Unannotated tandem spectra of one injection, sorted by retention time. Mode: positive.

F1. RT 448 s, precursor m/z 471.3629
[(172.115, 100); (205.890, 57); (385.206, 56); (122.950, 51); (133.079, 50); (250.084, 47); (184.892, 44); (250.060, 44); (362.195, 43); (234.155, 42)]

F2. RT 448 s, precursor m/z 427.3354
[(311.291, 100); (185.169, 96); (299.206, 80); (269.906, 66); (355.933, 64); (140.958, 58); (244.014, 56); (311.900, 52); (388.279, 48); (341.249, 28)]

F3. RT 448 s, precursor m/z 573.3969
[(573.398, 100); (571.627, 31); (287.821, 30); (339.295, 29); (186.956, 26); (385.175, 26); (321.316, 25); (325.712, 25); (380.980, 24); (346.789, 24)]

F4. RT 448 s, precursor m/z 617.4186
[(242.961, 100); (577.325, 94); (617.425, 77); (241.970, 76); (387.789, 66); (331.119, 63); (422.174, 63); (472.214, 63); (545.379, 61); (348.779, 60)]

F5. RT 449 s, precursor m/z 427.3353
[(427.338, 100); (158.966, 19); (361.142, 15); (217.112, 15); (311.299, 14); (216.089, 13); (354.408, 13); (170.018, 13); (425.335, 13); (402.191, 12)]

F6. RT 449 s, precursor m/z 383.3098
[(123.118, 100); (324.321, 88); (136.112, 58); (193.196, 51); (174.903, 47); (184.896, 47); (185.796, 9)]

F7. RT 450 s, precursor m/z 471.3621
[(172.120, 100); (129.991, 66); (185.118, 47); (295.021, 46); (345.143, 41); (191.060, 39); (133.029, 37); (184.894, 36); (115.062, 34); (310.163, 34)]

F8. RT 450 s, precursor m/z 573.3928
[(185.894, 100); (310.055, 90); (219.844, 82); (539.355, 75); (540.867, 75); (324.952, 73); (368.280, 68); (184.891, 67); (240.966, 67); (303.158, 63)]

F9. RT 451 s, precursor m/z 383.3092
[(383.312, 100); (116.056, 22); (324.317, 20); (193.982, 17); (257.107, 16); (296.297, 16); (224.896, 14); (172.158, 14); (273.156, 14); (182.891, 12)]

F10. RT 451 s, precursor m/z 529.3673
[(529.373, 100); (150.962, 21); (129.158, 18); (343.268, 15); (217.129, 14); (123.120, 14); (143.013, 14); (285.275, 14); (123.083, 14); (273.183, 14)]

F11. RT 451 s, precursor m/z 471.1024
[(116.051, 100); (438.799, 88); (173.120, 78); (404.902, 78); (425.322, 76); (113.087, 70); (174.114, 66); (468.331, 64); (285.029, 58); (423.366, 58)]

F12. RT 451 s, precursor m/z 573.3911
[(573.396, 100); (184.888, 69); (477.519, 55); (570.877, 49); (203.039, 45); (240.959, 42); (226.952, 41); (115.971, 40); (174.009, 40); (113.095, 39)]

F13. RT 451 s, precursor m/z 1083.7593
[(537.388, 100); (226.952, 30); (538.408, 30); (569.364, 25); (430.924, 18); (908.933, 17); (472.202, 16); (576.655, 16); (214.961, 15); (401.932, 15)]

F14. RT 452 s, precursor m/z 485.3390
[(485.346, 100); (483.395, 25); (353.276, 20); (147.120, 19); (313.131, 19); (129.991, 18); (397.252, 18); (125.027, 18); (208.210, 18); (254.255, 17)]

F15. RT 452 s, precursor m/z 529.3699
[(529.376, 100); (482.306, 27); (488.568, 23); (140.144, 20); (143.021, 20); (158.961, 20); (122.104, 19); (303.958, 19); (207.880, 18); (347.791, 18)]

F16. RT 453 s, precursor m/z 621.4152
[(621.408, 100); (619.413, 59); (240.964, 58); (174.936, 39); (555.868, 37); (242.963, 34); (618.427, 34); (170.937, 32); (158.969, 32); (551.419, 32)]

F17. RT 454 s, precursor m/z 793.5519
[(793.563, 100); (537.403, 28); (227.215, 20); (226.954, 18); (388.835, 16); (525.276, 15); (388.260, 15); (548.098, 15); (268.812, 14); (310.812, 14)]

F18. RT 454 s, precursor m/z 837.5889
[(837.587, 100); (336.220, 40); (212.865, 39); (226.945, 37); (355.067, 36); (218.919, 34); (253.070, 34); (492.787, 34); (184.892, 32); (229.736, 32)]

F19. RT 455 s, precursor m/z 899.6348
[(537.398, 100); (538.400, 83); (539.388, 42); (420.888, 14); (533.974, 13); (565.114, 13); (283.848, 13); (416.660, 13); (385.231, 12); (715.507, 12)]

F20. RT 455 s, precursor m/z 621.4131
[(621.422, 100); (240.967, 56); (409.152, 48); (619.428, 34); (359.303, 31); (226.196, 30); (364.262, 30); (388.213, 30); (194.934, 29); (618.379, 29)]

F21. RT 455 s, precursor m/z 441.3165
[(441.320, 100); (107.965, 50); (438.291, 45); (158.961, 43); (142.083, 41); (353.019, 40); (184.891, 36); (267.329, 36); (178.105, 33); (325.275, 32)]

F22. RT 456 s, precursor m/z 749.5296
[(749.537, 100); (709.389, 19); (712.379, 18); (98.113, 16); (107.967, 16); (287.029, 15); (746.435, 15); (708.168, 15); (387.151, 14); (605.257, 14)]

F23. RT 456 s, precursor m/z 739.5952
[(381.297, 100); (382.304, 28); (737.496, 27); (383.302, 11); (385.241, 10); (133.082, 8); (737.615, 8); (386.114, 7); (226.947, 7); (380.918, 7)]

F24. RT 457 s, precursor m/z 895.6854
[(537.395, 100); (538.401, 41); (539.398, 30); (356.076, 9); (107.969, 8); (226.951, 7); (353.842, 7); (371.173, 7); (536.816, 7); (367.158, 6)]

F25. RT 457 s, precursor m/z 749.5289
[(709.384, 100); (749.539, 99); (709.344, 58); (710.386, 38); (386.254, 33); (342.961, 31); (449.157, 29); (711.383, 28); (202.991, 27); (387.213, 27)]

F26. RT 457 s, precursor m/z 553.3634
[(550.633, 100); (551.645, 46); (133.988, 42); (100.932, 39); (111.997, 37); (113.027, 34); (368.154, 32); (551.457, 30); (109.059, 29); (381.307, 29)]

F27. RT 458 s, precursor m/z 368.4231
[(368.425, 100); (201.926, 15); (159.122, 14); (237.940, 13); (242.757, 13); (366.282, 13); (107.083, 12); (288.761, 12); (248.876, 12); (122.970, 11)]

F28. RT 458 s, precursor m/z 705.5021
[(705.509, 100); (703.517, 26); (129.991, 18); (295.130, 15); (669.965, 14); (702.364, 14); (467.026, 13); (555.010, 13); (371.142, 13); (158.966, 12)]

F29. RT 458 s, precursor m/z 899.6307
[(537.394, 100); (538.397, 37); (385.236, 23); (539.388, 23); (538.445, 14); (274.272, 14); (226.956, 13); (539.442, 13); (381.205, 12); (524.012, 11)]

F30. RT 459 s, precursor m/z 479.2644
[(479.265, 100); (317.174, 49); (403.765, 27); (342.253, 20); (358.017, 19); (184.899, 19); (156.014, 18); (184.004, 18); (236.996, 17); (382.897, 17)]

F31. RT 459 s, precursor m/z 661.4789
[(661.488, 100); (322.874, 19); (628.912, 19); (186.230, 17); (467.964, 16); (385.363, 15); (305.247, 14); (184.888, 14); (321.031, 14); (123.939, 14)]

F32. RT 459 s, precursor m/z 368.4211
[(111.051, 100); (175.037, 84); (276.949, 77); (302.247, 72); (259.131, 65); (255.075, 63); (145.099, 61); (255.883, 46); (109.103, 39); (129.980, 37)]

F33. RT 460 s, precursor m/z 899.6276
[(537.398, 100); (252.868, 44); (563.241, 31); (446.714, 30); (629.162, 28); (538.403, 27); (133.983, 26); (584.726, 24); (227.155, 23); (226.963, 23)]

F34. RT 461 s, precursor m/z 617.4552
[(617.459, 100); (340.048, 13); (132.992, 11); (422.842, 11); (409.132, 11); (583.298, 11); (426.800, 10); (531.388, 10); (186.951, 10); (196.106, 10)]

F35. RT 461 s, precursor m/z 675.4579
[(675.460, 100); (184.891, 28); (593.378, 21); (401.257, 20); (425.707, 19); (354.344, 19); (673.501, 18); (671.883, 18); (107.967, 17); (153.050, 17)]

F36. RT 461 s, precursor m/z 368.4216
[(368.427, 100); (184.883, 12); (325.332, 12); (195.070, 10); (267.297, 10); (184.080, 10); (299.069, 10); (177.166, 7); (121.836, 7); (284.314, 6)]

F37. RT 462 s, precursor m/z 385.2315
[(257.113, 100); (122.100, 54); (215.081, 50); (258.110, 44); (200.111, 43); (383.303, 34); (324.320, 31); (343.949, 29); (383.272, 22); (107.099, 21)]

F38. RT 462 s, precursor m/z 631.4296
[(226.957, 100); (628.401, 76); (629.401, 76); (244.845, 64); (205.123, 61); (129.991, 54); (540.149, 54); (158.961, 53); (371.165, 52); (628.448, 51)]

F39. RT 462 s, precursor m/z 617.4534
[(617.462, 100); (216.004, 31); (510.038, 30); (577.367, 26); (174.011, 25); (269.814, 25); (242.168, 24); (270.888, 24); (218.963, 24); (503.282, 23)]

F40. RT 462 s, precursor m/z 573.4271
[(573.433, 100); (283.281, 15); (571.871, 15); (226.951, 14); (531.479, 12); (570.520, 12); (133.983, 12); (395.236, 11); (462.919, 11); (568.368, 11)]

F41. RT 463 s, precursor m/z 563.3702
[(563.378, 100); (561.401, 42); (522.296, 17); (213.010, 16); (225.884, 16); (158.963, 15); (185.891, 15); (498.605, 15); (561.455, 15); (184.891, 14)]

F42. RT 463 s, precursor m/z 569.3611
[(567.360, 100); (180.137, 82); (203.070, 80); (283.268, 80); (226.950, 72); (537.359, 72); (257.225, 71); (566.611, 69); (374.174, 63); (387.197, 63)]

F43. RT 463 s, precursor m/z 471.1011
[(172.116, 100); (116.053, 56); (173.121, 43); (170.103, 22); (288.017, 22); (286.026, 20); (469.385, 19); (175.108, 18); (177.979, 18); (236.990, 18)]

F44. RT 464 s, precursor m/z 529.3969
[(529.402, 100); (199.141, 12); (441.851, 12); (505.378, 12); (361.194, 11); (462.208, 11); (331.017, 11); (457.147, 11); (497.312, 11); (212.157, 11)]

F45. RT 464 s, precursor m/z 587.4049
[(587.413, 100); (584.876, 28); (140.965, 16); (176.147, 15); (181.161, 15); (244.920, 15); (268.270, 15); (563.864, 15); (584.572, 15); (225.194, 14)]

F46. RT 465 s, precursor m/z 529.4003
[(529.405, 100); (184.892, 20); (283.267, 19); (177.086, 18); (191.030, 17); (137.103, 16); (189.134, 16); (197.966, 15); (360.832, 15); (458.097, 15)]

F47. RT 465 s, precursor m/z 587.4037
[(584.404, 100); (585.389, 75); (263.099, 53); (158.971, 52); (346.783, 49); (534.295, 48); (231.029, 46); (271.318, 44); (519.208, 44); (327.291, 43)]

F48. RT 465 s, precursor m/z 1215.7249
[(396.916, 100); (227.086, 96); (172.110, 91); (504.243, 89); (400.803, 84); (629.511, 77); (352.772, 74); (599.745, 67); (635.734, 67); (1157.775, 67)]

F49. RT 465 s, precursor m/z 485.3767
[(485.379, 100); (341.323, 20); (142.944, 19); (462.003, 18); (400.361, 17); (129.989, 16); (223.873, 14); (184.885, 13); (200.246, 13); (224.052, 13)]

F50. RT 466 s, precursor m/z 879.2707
[(471.108, 100); (172.117, 55); (473.104, 54); (472.110, 25); (116.054, 14); (286.039, 10); (474.106, 10); (173.120, 7); (475.101, 6); (268.028, 4)]

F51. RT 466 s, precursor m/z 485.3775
[(129.988, 100); (311.296, 82); (209.078, 67); (144.927, 63); (184.887, 63); (419.252, 62); (483.340, 62); (219.116, 58); (256.147, 58); (283.268, 58)]

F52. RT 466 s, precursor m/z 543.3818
[(543.385, 100); (541.367, 25); (199.158, 20); (540.288, 19); (540.344, 17); (120.985, 16); (243.934, 15); (527.303, 15); (184.204, 14); (268.858, 14)]

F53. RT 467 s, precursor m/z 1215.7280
[(1215.734, 100); (250.178, 30); (539.854, 28); (198.990, 28); (449.145, 27); (265.971, 26); (686.009, 25); (639.438, 23); (955.131, 23); (1197.559, 23)]

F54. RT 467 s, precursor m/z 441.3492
[(371.158, 100); (216.095, 92); (338.197, 90); (322.670, 82); (395.450, 82); (238.214, 67); (305.070, 67); (438.234, 65); (160.022, 61); (438.474, 61)]

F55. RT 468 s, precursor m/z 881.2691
[(471.108, 100); (473.104, 96); (172.117, 70); (472.107, 56); (474.107, 17); (475.100, 16); (173.119, 14); (286.038, 13); (116.052, 9); (174.113, 7)]

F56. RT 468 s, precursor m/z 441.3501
[(441.354, 100); (375.307, 14); (234.079, 14); (107.034, 13); (308.871, 13); (183.066, 12); (200.095, 12); (129.989, 12); (328.283, 12); (184.888, 11)]

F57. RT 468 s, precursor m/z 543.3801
[(543.385, 100); (184.892, 85); (173.083, 62); (322.874, 60); (474.436, 54); (259.939, 52); (198.090, 48); (504.758, 48); (209.104, 46); (363.290, 46)]

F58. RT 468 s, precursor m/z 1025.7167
[(226.951, 100); (259.102, 57); (458.771, 53); (201.884, 48); (261.109, 45); (569.926, 45); (369.404, 44); (400.186, 44); (1006.759, 43); (362.915, 42)]

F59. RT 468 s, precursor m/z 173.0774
[(159.084, 100); (134.050, 93); (167.994, 80); (156.078, 63); (141.072, 57); (171.099, 56); (168.049, 19)]

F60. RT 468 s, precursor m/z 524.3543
[(522.599, 100); (184.893, 80); (165.138, 69); (140.033, 60); (184.994, 54); (283.272, 54); (345.217, 51); (467.289, 50); (270.332, 46); (283.094, 46)]

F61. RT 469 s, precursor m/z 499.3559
[(158.969, 100); (184.894, 86); (497.318, 69); (226.952, 65); (123.884, 58); (351.293, 56); (468.227, 56); (129.991, 55); (455.341, 55); (239.050, 53)]

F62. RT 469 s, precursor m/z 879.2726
[(471.105, 100); (172.117, 64); (473.104, 63); (472.113, 37); (116.053, 27); (474.101, 19); (128.148, 11); (286.040, 11); (288.031, 11); (477.107, 9)]

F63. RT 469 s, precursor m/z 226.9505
[(169.077, 100); (225.138, 75); (198.115, 43); (183.109, 41); (184.107, 40); (185.078, 40); (107.059, 39); (145.930, 36); (196.111, 35); (185.102, 34)]

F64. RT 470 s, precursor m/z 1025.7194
[(1025.718, 100); (226.953, 51); (304.198, 31); (315.097, 30); (735.044, 27); (574.860, 26); (685.437, 26); (218.919, 26); (284.818, 26); (857.620, 25)]

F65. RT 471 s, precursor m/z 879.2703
[(471.104, 100); (172.117, 81); (116.051, 54); (472.111, 46); (474.107, 42); (473.102, 41); (226.957, 26); (286.036, 25); (118.057, 17); (471.679, 17)]

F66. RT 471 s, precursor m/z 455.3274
[(455.334, 100); (250.922, 39); (283.154, 39); (279.146, 37); (286.166, 31); (345.247, 31); (212.039, 28); (225.224, 27); (353.094, 27); (322.170, 26)]

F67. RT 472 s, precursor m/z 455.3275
[(453.407, 100); (371.165, 87); (244.264, 85); (184.883, 67); (427.467, 64); (284.277, 54); (290.268, 51); (174.116, 49); (372.805, 31); (243.243, 13)]

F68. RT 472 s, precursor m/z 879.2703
[(471.102, 100); (172.113, 55); (473.105, 43); (472.121, 29); (116.052, 25); (474.102, 19); (286.042, 14); (475.122, 14); (470.370, 14); (241.806, 11)]

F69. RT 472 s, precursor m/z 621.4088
[(619.447, 100); (616.566, 81); (158.966, 79); (315.242, 73); (338.369, 70); (226.949, 57); (331.101, 57); (618.762, 56); (245.890, 54); (577.353, 53)]

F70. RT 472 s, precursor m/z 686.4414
[(343.215, 100); (262.877, 97); (327.097, 95); (329.250, 90); (284.300, 88); (242.838, 86); (164.104, 85); (485.266, 83); (555.409, 83); (349.319, 81)]

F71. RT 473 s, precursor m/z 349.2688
[(325.131, 100); (191.082, 97); (335.170, 95)]

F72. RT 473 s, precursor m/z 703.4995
[(701.473, 100); (158.967, 97); (254.233, 56); (182.891, 55); (172.131, 52); (640.601, 52); (684.108, 52); (288.146, 51); (307.166, 50); (347.803, 50)]

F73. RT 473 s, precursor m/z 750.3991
[(709.383, 100); (710.383, 33); (711.375, 31); (226.947, 29); (712.373, 20); (283.274, 20); (693.330, 19); (158.970, 18); (252.105, 18); (748.511, 16)]

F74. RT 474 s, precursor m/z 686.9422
[(685.440, 100); (430.915, 41); (283.260, 40); (197.930, 38); (625.627, 37); (304.837, 35); (684.899, 35); (242.934, 34); (444.315, 34); (226.950, 33)]

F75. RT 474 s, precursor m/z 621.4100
[(311.293, 100); (619.442, 88); (619.393, 86); (361.199, 58); (618.445, 55); (283.053, 51); (418.283, 48); (347.254, 45); (573.371, 44); (579.325, 44)]

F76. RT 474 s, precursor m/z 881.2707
[(172.117, 100); (471.110, 71); (473.099, 57); (116.055, 31); (474.123, 17); (414.789, 16); (472.094, 16); (220.083, 14); (308.053, 13); (364.885, 13)]

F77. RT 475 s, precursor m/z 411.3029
[(411.302, 100); (155.964, 47); (149.126, 39); (187.076, 39); (131.156, 38); (384.165, 38); (325.357, 37); (250.184, 35); (310.345, 29); (142.933, 28)]

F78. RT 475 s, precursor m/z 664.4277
[(664.435, 100); (661.460, 16); (283.263, 13); (662.350, 11); (661.346, 10); (217.100, 10); (346.790, 9); (310.317, 8); (311.300, 8); (479.090, 7)]

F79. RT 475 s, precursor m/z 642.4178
[(642.421, 100); (283.265, 13); (284.265, 12); (281.963, 8); (406.457, 7); (477.321, 7); (133.080, 7); (114.058, 7); (166.091, 7); (460.827, 7)]

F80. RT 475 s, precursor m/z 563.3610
[(561.399, 100); (451.231, 41); (146.014, 39); (449.278, 37); (461.366, 37); (560.303, 37); (240.107, 34); (258.993, 34); (427.018, 31); (151.077, 30)]

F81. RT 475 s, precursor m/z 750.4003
[(709.379, 100); (711.377, 72); (693.342, 68); (710.390, 43); (748.489, 32); (695.350, 25); (747.583, 22); (710.107, 20); (249.068, 20); (472.158, 17)]

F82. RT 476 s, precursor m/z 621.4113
[(621.416, 100); (619.413, 49); (340.354, 26); (242.964, 20); (165.988, 17); (252.873, 16); (177.179, 13); (200.232, 12); (552.360, 12); (399.163, 12)]

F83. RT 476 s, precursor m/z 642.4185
[(642.425, 100); (283.262, 26); (311.305, 23); (639.405, 13); (637.853, 11); (95.892, 11); (200.139, 10); (377.237, 10); (477.317, 10); (179.182, 10)]

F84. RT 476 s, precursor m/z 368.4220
[(171.002, 100); (197.077, 93); (271.792, 83); (324.148, 78); (107.088, 74); (196.136, 72); (351.188, 70); (284.301, 65); (174.124, 59); (156.910, 54)]

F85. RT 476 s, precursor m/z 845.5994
[(845.608, 100); (673.439, 31); (673.474, 30); (226.954, 29); (786.603, 29); (562.341, 25); (129.989, 24); (205.091, 22); (561.360, 22); (733.480, 22)]

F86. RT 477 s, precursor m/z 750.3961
[(709.380, 100); (711.377, 56); (710.383, 50); (712.386, 28); (695.333, 18); (695.354, 16); (693.344, 14); (173.185, 13); (747.497, 12); (217.108, 11)]

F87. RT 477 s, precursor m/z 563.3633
[(563.371, 100); (561.393, 84); (253.025, 40); (560.380, 37); (224.061, 35); (155.068, 31); (369.215, 31); (182.888, 30); (179.062, 30); (234.192, 30)]

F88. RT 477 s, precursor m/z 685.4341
[(685.434, 100); (683.449, 45); (311.305, 38); (620.912, 35); (145.066, 33); (198.193, 33); (626.833, 32); (385.183, 31); (617.579, 31); (642.390, 29)]

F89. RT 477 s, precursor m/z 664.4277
[(661.354, 100); (311.291, 96); (661.444, 56); (662.351, 49); (283.259, 46); (661.502, 45); (130.093, 36); (628.373, 33); (365.276, 32); (203.101, 31)]

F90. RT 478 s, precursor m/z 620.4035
[(620.411, 100); (618.407, 14); (588.646, 9); (287.153, 8); (618.772, 8); (191.143, 8); (312.308, 8); (373.205, 8); (393.190, 8); (280.168, 8)]

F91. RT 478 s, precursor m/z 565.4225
[(563.376, 100); (565.426, 41); (341.268, 23); (198.087, 21); (360.908, 20); (443.314, 20); (173.081, 20); (409.315, 20); (158.969, 19); (250.181, 19)]

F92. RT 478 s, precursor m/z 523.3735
[(523.378, 100); (339.177, 62); (270.312, 60); (243.040, 56); (283.266, 56); (521.350, 55); (298.355, 51); (293.172, 45); (479.295, 45); (381.315, 44)]

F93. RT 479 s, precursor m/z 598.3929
[(598.398, 100); (195.101, 10); (377.148, 9); (309.070, 9); (133.085, 8); (365.228, 8); (307.050, 8); (241.209, 8); (527.390, 8); (159.122, 7)]

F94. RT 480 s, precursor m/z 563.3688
[(563.374, 100); (561.406, 67); (226.952, 41); (447.708, 25); (291.883, 23); (544.985, 22); (561.340, 22); (237.137, 21); (173.075, 20); (397.233, 20)]

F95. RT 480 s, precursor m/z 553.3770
[(551.636, 100); (550.632, 87); (551.344, 42); (298.344, 39); (130.832, 27); (137.140, 27); (506.593, 27); (331.819, 25); (242.956, 23); (303.140, 23)]

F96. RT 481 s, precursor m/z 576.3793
[(576.387, 100); (445.315, 8); (133.087, 8); (354.228, 7); (107.971, 7); (549.231, 7); (252.890, 7); (223.005, 6); (525.267, 6); (122.094, 6)]

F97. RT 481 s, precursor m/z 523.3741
[(523.381, 100); (184.888, 37); (355.210, 30); (253.883, 21); (369.224, 21); (489.801, 21); (129.991, 20); (177.004, 20); (252.874, 19); (371.154, 18)]

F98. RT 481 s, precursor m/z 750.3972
[(709.379, 100); (711.379, 57); (710.383, 54); (693.354, 29); (712.390, 20); (748.576, 11); (329.250, 11); (746.544, 9); (711.471, 9); (653.334, 9)]

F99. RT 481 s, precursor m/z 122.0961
[(107.070, 100); (106.065, 71); (118.978, 15)]

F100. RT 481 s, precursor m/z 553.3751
[(550.629, 100); (551.641, 99); (391.284, 51); (142.941, 36); (419.232, 36); (298.350, 35); (227.143, 30); (208.133, 29); (223.814, 29); (392.295, 28)]

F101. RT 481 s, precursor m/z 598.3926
[(596.387, 100); (366.735, 81); (595.596, 73); (595.146, 65); (311.075, 63); (411.339, 63); (439.033, 63); (328.308, 61); (241.055, 60); (568.849, 60)]

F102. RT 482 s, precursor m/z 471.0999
[(172.116, 100); (116.053, 67); (130.001, 16); (469.327, 16); (249.121, 15); (413.234, 15); (128.136, 15); (136.995, 15); (185.080, 14); (287.983, 14)]

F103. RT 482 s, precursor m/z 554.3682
[(554.371, 100); (313.172, 11); (551.611, 10); (392.294, 9); (552.389, 8); (519.793, 8); (391.294, 8); (106.952, 7); (369.836, 7); (120.085, 7)]

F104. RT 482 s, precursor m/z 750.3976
[(709.380, 100); (711.379, 49); (710.383, 41); (712.385, 23); (693.357, 23); (695.359, 11); (694.354, 10); (748.600, 8); (524.380, 8); (693.411, 6)]

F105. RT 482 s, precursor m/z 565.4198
[(563.383, 100); (310.312, 81); (226.954, 70); (532.362, 63); (158.958, 59); (184.886, 57); (328.232, 53); (562.399, 47); (563.490, 46); (549.347, 44)]

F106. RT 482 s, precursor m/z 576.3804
[(576.388, 100); (573.424, 26); (306.898, 22); (314.207, 21); (540.857, 21); (574.423, 21); (353.220, 20); (255.224, 20); (445.167, 19); (216.932, 19)]

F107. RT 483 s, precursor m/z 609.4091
[(546.007, 100); (252.889, 96); (606.632, 96); (283.260, 92); (282.275, 91); (344.965, 91); (439.187, 91); (606.893, 91); (149.036, 89); (255.230, 89)]

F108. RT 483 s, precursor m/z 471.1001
[(172.115, 100); (116.054, 98); (173.120, 33); (184.888, 33); (249.066, 31); (361.194, 28); (167.038, 21); (171.020, 20); (123.091, 19); (357.162, 19)]

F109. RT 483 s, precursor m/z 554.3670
[(554.371, 100); (391.273, 23); (551.627, 21); (243.154, 18); (281.057, 18); (551.354, 17); (163.118, 17); (194.142, 15); (440.200, 15); (226.951, 14)]

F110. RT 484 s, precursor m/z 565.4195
[(563.375, 100); (565.421, 45); (495.306, 30); (111.080, 28); (563.566, 28); (175.036, 27); (237.124, 26); (532.840, 26); (563.477, 25); (305.243, 24)]

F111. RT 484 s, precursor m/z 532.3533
[(532.358, 100); (495.295, 48); (530.393, 22); (183.060, 18); (140.140, 17); (528.582, 16); (133.089, 14); (301.154, 13); (512.427, 13); (119.060, 13)]

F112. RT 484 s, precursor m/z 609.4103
[(609.412, 100); (283.270, 15); (170.966, 14); (235.072, 14); (225.053, 13); (170.938, 13); (361.206, 13); (607.370, 13); (188.947, 12); (583.037, 12)]

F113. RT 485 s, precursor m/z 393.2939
[(149.025, 100); (150.028, 25); (121.028, 11); (393.295, 8); (173.010, 8); (113.977, 7); (150.940, 7); (253.145, 6); (352.177, 6); (122.030, 6)]

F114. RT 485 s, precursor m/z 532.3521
[(495.303, 100); (532.358, 58); (361.189, 17); (473.335, 10); (501.190, 10); (142.940, 10); (123.122, 10); (316.185, 10); (168.059, 9); (529.418, 9)]

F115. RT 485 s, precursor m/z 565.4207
[(563.373, 100); (173.078, 59); (226.950, 35); (158.963, 32); (532.336, 26); (496.301, 25); (159.021, 24); (495.306, 22); (200.077, 21); (208.095, 18)]

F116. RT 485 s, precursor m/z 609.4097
[(609.416, 100); (221.076, 29); (310.314, 23); (607.419, 18); (281.054, 17); (245.238, 16); (607.390, 16); (576.394, 16); (136.111, 16); (282.281, 16)]

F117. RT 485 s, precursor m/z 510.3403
[(122.094, 100); (510.342, 72); (166.085, 24); (122.115, 22); (123.098, 22); (133.082, 22); (413.265, 22); (173.120, 22); (375.200, 21); (507.349, 21)]

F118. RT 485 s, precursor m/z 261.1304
[(186.108, 100); (246.124, 88); (204.863, 86); (214.046, 82); (228.061, 82); (206.862, 76); (219.086, 71); (230.104, 71); (233.105, 61); (247.114, 57)]

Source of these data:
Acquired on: maXis
Sample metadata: run type: standard; material: natural product library compound MLS002473214; method: Bruker maXis qTOF, positive ESI, C18 reversed phase LC-MS/MS
Study: NIH Natural Products Library
MassIVE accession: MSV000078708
